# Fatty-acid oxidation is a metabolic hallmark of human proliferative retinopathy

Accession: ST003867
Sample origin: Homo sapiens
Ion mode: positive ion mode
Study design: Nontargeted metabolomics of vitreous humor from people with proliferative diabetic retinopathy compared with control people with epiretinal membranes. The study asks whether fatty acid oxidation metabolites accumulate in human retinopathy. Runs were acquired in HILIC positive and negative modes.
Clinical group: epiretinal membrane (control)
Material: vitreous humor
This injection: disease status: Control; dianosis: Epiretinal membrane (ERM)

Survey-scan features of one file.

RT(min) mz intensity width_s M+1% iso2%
8.99 386.863 4.8e4 5 - -
9.00 141.000 8.1e5 6 - -
9.00 162.108 4.1e5 4 - -
9.00 162.107 1.3e5 5 - -
9.00 245.945 6.6e4 34 - -
9.02 184.094 2.8e5 6 - -
9.02 353.220 2.4e5 9 - -
9.02 200.068 8.9e4 5 - -
9.02 230.140 7.2e4 16 - -
9.02 179.064 6.9e4 86 - -
9.02 110.020 5.4e4 8 - -
9.02 120.056 5.1e4 12 - -
9.03 163.112 5.4e4 6 - -
9.03 163.110 2.4e5 6 - -
9.03 188.128 2.2e5 5 8 -
9.03 162.347 1.2e5 6 - -
9.03 81.521 1.1e5 4 - -
9.03 161.879 7.1e4 6 - -
9.04 294.888 6.9e4 17 - -
9.04 173.079 5.1e4 27 - -
9.04 304.155 4.8e4 16 - -
9.05 141.000 7.7e5 3 - -
9.05 214.084 9.1e4 7 - -
9.05 356.858 6.0e4 20 - -
9.05 279.192 4.7e4 3 - -
9.06 156.042 9.2e5 5 6 7
9.07 257.147 2.1e5 3 - -
9.08 217.107 6.3e5 20 - -
9.09 418.880 8.9e4 23 - -
9.10 288.922 2.7e5 19 - -
9.10 220.935 2.1e5 36 - -
9.10 204.919 9.0e4 25 - -
9.10 143.997 6.7e5 14 - -
9.10 157.084 1.4e5 30 - -
9.12 81.521 5.9e4 3 - -
9.14 146.980 5.8e5 43 - -
9.15 194.115 5.5e4 31 - -
9.16 114.091 6.9e5 187 - -
9.16 129.052 1.5e5 29 - -
9.16 165.114 6.1e4 11 - -
9.17 166.086 8.2e5 29 - -
9.17 217.107 6.4e5 6 - -
9.17 118.065 6.2e5 44 - -
9.17 214.084 7.6e4 5 - -
9.17 250.178 1.5e5 52 15 -
9.17 184.097 1.3e5 92 - -
9.17 265.177 8.2e4 10 - -
9.17 226.900 7.0e4 19 - -
9.17 187.999 5.0e4 12 - -
9.18 163.133 3.2e5 118 - -
9.21 141.000 8.3e5 11 - -
9.21 149.023 6.7e5 16 - -
9.22 241.031 1.0e5 9 - -
9.22 214.084 9.1e4 10 - -
9.23 138.055 5.9e4 5 - -
9.24 330.170 6.9e4 5 49 -
9.25 77.039 4.5e4 5 - -
9.26 149.023 6.8e5 4 - -
9.26 70.065 7.4e4 4 - -
9.27 281.053 1.6e5 6 - -
9.27 349.041 8.3e4 5 - -
9.28 197.101 9.6e5 6 6 -
9.28 158.092 3.4e5 5 9 -
9.28 157.109 9.8e4 5 - -
9.28 307.083 7.8e4 6 - -
9.28 349.231 7.6e4 4 - -
9.28 371.213 7.3e4 4 - -
9.28 175.382 5.5e4 6 - -
9.29 219.083 3.9e5 6 6 -
9.29 213.075 1.7e5 5 11 -
9.29 179.090 1.6e5 5 - -
9.29 259.072 1.4e5 5 - -
9.29 180.074 4.6e4 5 - -
9.30 176.116 4.8e5 6 8 -
9.30 130.098 3.0e5 6 - -
9.31 184.986 2.9e5 43 - -
9.31 276.101 8.2e4 6 - -
9.31 254.092 4.9e4 6 - -
9.31 165.114 5.2e4 8 - -
9.32 189.135 8.5e5 3 6 -
9.32 149.023 6.1e5 9 - -
9.32 157.170 2.0e5 5 12 -
9.33 217.107 6.6e5 22 - -
9.34 141.000 8.2e5 12 - -
9.36 112.087 4.6e4 7 - -
9.37 212.103 4.3e5 4 10 6
9.37 214.084 9.0e4 14 - -
9.37 70.065 1.3e5 14 - -
9.37 165.114 5.2e4 7 - -
9.39 177.061 1.1e5 6 - -
9.40 239.032 5.0e4 6 - -
9.41 141.113 1.8e5 10 - -
9.44 152.071 5.3e4 14 - -
9.45 155.079 5.8e4 10 - -
9.45 171.102 4.7e4 14 - -
9.46 180.102 6.1e4 6 - -
9.47 116.071 7.7e5 12 6 -
9.47 191.077 7.3e5 2 - -
9.47 133.097 4.5e5 10 5 -
9.47 115.087 1.8e5 11 - -
9.48 226.086 7.1e4 6 - -
9.49 359.164 7.3e4 4 - -
9.49 283.037 5.0e4 6 - -
9.49 305.019 4.9e4 7 - -
9.50 84.081 8.7e5 3 6 -
9.50 191.077 8.0e5 4 6 -
9.50 129.102 4.2e5 5 6 -
9.50 189.135 3.4e5 7 - -
9.50 253.047 1.8e5 6 - -
9.50 148.110 9.1e4 4 - -
9.50 331.165 7.6e4 4 - -
9.50 353.147 6.5e4 5 - -
9.50 207.051 6.0e4 5 - -
9.50 311.036 5.8e4 6 - -
9.51 149.023 6.6e5 7 - -
9.51 231.065 1.8e5 6 - -
9.51 321.035 8.5e4 7 - -
9.51 389.022 4.9e4 9 - -
9.51 72.081 2.5e5 7 - -
9.57 214.084 1.0e5 7 - -
9.58 84.960 6.4e5 11 - -
9.59 166.086 8.9e5 73 - -
9.60 217.107 6.1e5 5 - -
9.60 165.114 4.8e4 7 - -
9.62 152.071 5.6e4 39 - -
9.65 149.023 6.8e5 11 - -
9.65 176.122 5.8e4 6 - -
9.65 214.084 8.5e4 7 - -
9.65 191.139 5.0e4 6 - -
9.66 178.059 5.3e5 13 - -
9.66 110.071 3.7e5 14 5 -
9.66 200.041 1.8e5 13 - -
9.66 240.029 4.7e4 11 - -
9.67 157.080 1.5e5 13 13 -
9.68 262.011 5.2e4 12 - -
9.71 217.107 6.1e5 4 - -
9.74 144.102 1.2e5 5 - -
9.75 149.023 7.5e5 32 - -
9.75 217.107 7.3e5 7 - -
9.75 214.084 1.0e5 8 - -
9.76 217.999 5.1e4 26 - -
9.76 77.039 4.6e4 5 - -
9.79 259.025 8.2e4 25 - -
9.79 171.102 4.6e4 9 - -
9.81 161.128 6.9e5 5 9 -
9.81 126.103 6.9e4 6 - -
9.82 84.960 5.1e5 3 - -
9.88 217.107 6.7e5 5 - -
9.89 84.960 5.2e5 17 - -
9.90 178.086 1.1e5 5 - -
9.96 146.980 4.2e5 14 - -
9.97 265.112 4.9e4 6 - -
9.98 214.084 1.0e5 17 - -
10.00 188.176 1.8e5 9 11 -
10.04 214.085 1.2e5 3 - -
10.05 217.107 6.4e5 3 - -
10.06 214.084 8.1e4 9 - -
10.07 226.952 9.9e4 158 - -
10.10 170.092 5.5e5 8 7 3
10.10 142.948 2.0e5 129 - -
10.13 217.107 5.8e5 2 - -
10.15 241.155 5.9e4 29 - -
10.16 84.960 4.7e5 9 - -
10.16 214.084 8.9e4 6 - -
10.20 164.930 2.0e5 118 - -
10.22 217.107 6.3e5 7 - -
10.23 214.084 9.9e4 9 - -
10.23 158.964 6.2e4 143 - -
10.28 214.097 5.4e4 24 - -
10.28 178.086 4.7e4 6 - -
10.33 214.085 7.9e4 6 - -
10.33 162.112 5.4e5 6 7 -
10.41 175.144 3.4e5 5 8 -
10.44 217.107 6.7e5 4 - -
10.44 198.124 6.3e5 5 9 -
10.44 220.106 3.9e5 5 10 -
10.44 214.085 1.2e5 5 - -
10.44 154.134 1.2e5 5 - -
10.45 149.023 6.8e5 18 - -
10.45 236.080 1.3e5 5 - -
10.46 214.094 1.4e5 7 - -
10.48 229.155 4.4e5 6 12 -
10.50 104.107 4.2e5 5 4 -
10.51 280.092 3.3e5 5 9 -
10.52 296.066 5.1e4 4 - -
10.54 113.107 2.3e5 8 6 -
10.58 171.102 4.6e4 5 - -
10.62 141.000 8.8e5 77 - -
10.62 149.023 6.8e5 4 - -
10.62 217.107 6.5e5 4 - -
10.64 214.084 1.0e5 20 - -
10.67 217.107 6.5e5 5 - -
10.67 149.023 6.4e5 4 - -
10.67 84.960 4.2e5 11 - -
10.67 170.092 1.6e5 20 - -
10.74 217.107 6.5e5 6 - -
10.74 149.023 6.2e5 5 - -
10.74 214.084 9.6e4 10 - -
10.77 182.985 5.4e5 140 5 -
10.81 141.000 8.5e5 7 - -
